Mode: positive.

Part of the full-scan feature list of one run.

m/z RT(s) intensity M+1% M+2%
182.199 895 1.2e1 - -
158.969 895 1.2e1 - -
510.500 896 3.6e1 - -
521.498 896 1.7e1 - -
605.588 896 1.5e1 - -
895.439 896 1.3e1 - -
698.675 896 1.2e1 - -
520.504 896 3.2e1 - -
142.994 896 3.1e1 - -
244.897 896 2.0e1 - -
609.627 896 1.9e1 - -
692.698 896 1.4e1 - -
533.501 896 1.4e1 - -
183.964 896 9.1e0 - -
506.478 897 2.7e1 - -
560.519 897 2.6e1 - -
506.257 897 1.7e1 - -
639.142 897 1.6e1 - -
586.542 897 1.5e1 - -
165.991 897 3.6e1 - -
566.571 897 3.2e1 - -
595.608 897 1.8e1 - -
547.508 897 1.5e1 - -
424.373 897 1.0e1 - -
539.198 898 5.2e1 - -
541.210 898 4.5e1 - -
593.615 898 1.6e1 - -
555.580 898 1.3e1 - -
493.476 898 1.2e1 - -
656.618 898 1.1e1 - -
502.446 898 9.1e0 - -
631.619 898 9.1e0 - -
840.509 898 9.1e0 - -
102.129 898 9.1e0 - -
522.504 898 3.6e1 - -
508.495 898 3.5e1 - -
448.270 898 2.0e1 - -
511.525 898 1.3e1 - -
245.891 899 5.1e1 - -
580.594 899 3.2e1 - -
507.274 899 3.0e1 - -
588.557 899 1.9e1 - -
563.540 899 1.7e1 - -
137.968 899 1.5e1 - -
102.096 899 1.3e1 - -
604.597 899 2.6e1 - -
535.506 899 2.0e1 - -
483.303 899 9.1e0 - -
284.916 900 4.7e1 - -
592.583 900 3.3e1 - -
138.978 900 3.0e1 - -
632.617 900 2.5e1 - -
492.476 900 2.0e1 - -
675.655 900 9.1e0 - -
241.894 900 3.1e1 - -
482.479 900 2.7e1 - -
591.559 900 1.9e1 - -
523.512 900 1.5e1 - -
596.618 901 2.9e1 - -
618.604 901 2.9e1 - -
256.919 901 2.6e1 - -
610.633 901 2.6e1 - -
156.996 901 1.5e1 - -
510.513 901 3.1e1 - -
628.582 901 2.1e1 - -
630.594 901 2.0e1 - -
158.968 901 1.5e1 - -
478.459 901 1.4e1 - -
313.907 901 1.2e1 - -
655.603 901 8.1e0 - -
538.548 902 3.9e1 - -
142.992 902 3.5e1 - -
636.648 902 2.9e1 - -
114.018 902 2.3e1 - -
506.468 902 2.2e1 - -
146.990 902 1.5e1 - -
145.960 902 5.3e1 - -
550.530 902 3.1e1 - -
560.523 902 3.1e1 - -
338.353 902 2.4e1 - -
555.588 902 1.7e1 - -
521.491 902 1.5e1 - -
550.545 903 4.4e1 - -
507.281 903 3.7e1 - -
103.958 903 1.3e1 - -
436.405 903 1.3e1 - -
185.991 903 1.2e1 - -
698.675 903 1.0e1 - -
113.972 903 2.6e1 - -
543.208 903 1.4e1 - -
556.470 903 1.3e1 - -
694.694 903 1.3e1 - -
564.566 904 3.0e1 - -
540.557 904 3.0e1 - -
282.274 904 1.9e1 - -
137.964 904 1.0e1 - -
539.209 904 4.6e1 - -
223.991 904 4.4e1 - -
620.619 904 3.6e1 - -
622.632 904 3.6e1 - -
590.566 904 2.8e1 - -
574.542 904 2.5e1 - -
617.595 904 2.1e1 - -
540.188 904 1.4e1 - -
536.524 905 4.8e1 - -
165.995 905 4.8e1 - -
506.279 905 2.5e1 - -
630.607 905 2.3e1 - -
623.646 905 2.0e1 - -
518.466 905 2.0e1 - -
494.815 905 1.8e1 - -
856.548 905 1.5e1 - -
542.465 905 1.4e1 - -
445.325 905 1.3e1 - -
678.690 905 1.3e1 - -
240.901 905 1.1e1 - -
485.498 905 1.0e1 - -
451.792 905 9.1e0 - -
101.075 905 5.3e1 - -
138.983 905 3.3e1 - -
512.528 905 2.6e1 - -
639.139 905 2.5e1 - -
553.553 906 2.8e1 - -
632.612 906 2.6e1 - -
554.559 906 2.6e1 - -
313.924 906 1.5e1 - -
178.995 906 1.4e1 - -
100.960 906 3.2e1 - -
167.992 906 2.0e1 - -
101.966 906 1.5e1 - -
666.697 906 1.5e1 - -
543.220 906 1.4e1 - -
895.420 906 1.2e1 - -
109.521 906 8.1e0 - -
245.887 907 5.9e1 - -
580.595 907 4.3e1 - -
644.627 907 2.8e1 - -
467.273 907 1.5e1 - -
578.572 907 3.9e1 - -
624.640 907 3.0e1 - -
558.511 907 2.3e1 - -
577.566 907 2.2e1 - -
688.669 907 1.6e1 - -
661.635 907 1.6e1 - -
188.982 907 1.3e1 - -
125.969 907 1.2e1 - -
401.294 907 9.1e0 - -
520.492 908 3.7e1 - -
453.802 908 3.0e1 - -
492.464 908 1.9e1 - -
534.518 908 3.6e1 - -
540.558 908 3.5e1 - -
650.669 908 2.7e1 - -
525.526 908 2.5e1 - -
523.520 908 2.3e1 - -
470.477 908 1.9e1 - -
617.582 908 1.4e1 - -
302.981 908 1.4e1 - -
512.410 908 8.1e0 - -
541.213 909 4.7e1 - -
551.552 909 2.3e1 - -
532.499 909 2.2e1 - -
508.296 909 1.4e1 - -
101.510 909 5.9e1 - -
552.560 909 4.7e1 - -
639.141 909 2.5e1 - -
156.994 909 2.4e1 - -
311.262 909 2.4e1 - -
507.471 909 1.6e1 - -
619.629 909 1.4e1 - -
124.961 909 1.1e1 - -
557.603 909 1.0e1 - -
507.273 910 3.8e1 - -
256.920 910 3.6e1 - -
636.651 910 3.5e1 - -
100.962 910 3.2e1 - -
103.963 910 2.3e1 - -
662.681 910 2.3e1 - -
270.104 910 2.0e1 - -
598.659 910 1.6e1 - -
215.898 910 1.5e1 - -
111.282 910 1.1e1 - -
101.012 910 5.1e1 - -
510.520 910 3.7e1 - -
592.599 910 3.6e1 - -
658.635 910 2.6e1 - -
244.895 910 2.4e1 - -
603.578 910 1.6e1 - -
113.520 910 1.3e1 - -
702.682 910 1.2e1 - -
223.994 911 4.3e1 - -
605.600 911 2.8e1 - -
632.631 911 2.7e1 - -
600.564 911 2.6e1 - -
686.662 911 2.4e1 - -
712.668 911 1.5e1 - -
608.626 911 4.2e1 - -
506.481 911 3.0e1 - -
549.532 911 1.9e1 - -
448.264 912 2.1e1 - -
